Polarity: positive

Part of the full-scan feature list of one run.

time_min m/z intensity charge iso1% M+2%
14.05 462.405 3.2e1 - - -
14.06 243.885 4.7e1 - - -
14.06 475.405 4.4e1 - - -
14.06 142.992 4.1e1 - - -
14.06 443.341 4.1e1 - - -
14.06 619.449 3.7e1 - - -
14.06 366.322 3.6e1 - - -
14.06 110.020 3.2e1 - - -
14.07 182.963 9.6e1 - - -
14.07 707.499 3.1e1 - - -
14.08 340.363 7.6e1 - - -
14.08 496.424 5.1e1 - - -
14.08 352.322 3.6e1 - - -
14.08 180.958 3.2e1 - - -
14.09 243.888 4.4e1 - - -
14.10 572.448 5.0e1 - - -
14.10 616.486 4.1e1 - - -
14.10 659.517 5.5e1 - - -
14.10 466.424 3.7e1 - - -
14.11 165.990 3.6e1 - - -
14.12 570.464 1.4e2 - - -
14.13 540.453 4.2e1 - - -
14.13 436.391 4.2e1 - - -
14.13 834.628 3.9e1 - - -
14.13 485.388 3.6e1 - - -
14.14 149.026 3.2e1 - - -
14.15 454.380 5.0e1 - - -
14.15 366.319 4.4e1 - - -
14.15 512.408 4.2e1 - - -
14.15 422.374 3.9e1 - - -
14.15 419.354 3.2e1 - - -
14.16 482.409 1.0e2 - - -
14.16 340.359 6.0e1 - - -
14.16 141.924 3.3e1 - - -
14.16 423.344 3.2e1 - - -
14.16 466.421 5.2e1 - - -
14.16 716.557 3.5e1 - - -
14.16 158.964 3.2e1 - - -
14.16 513.430 3.1e1 - - -
14.17 614.491 1.4e2 - - -
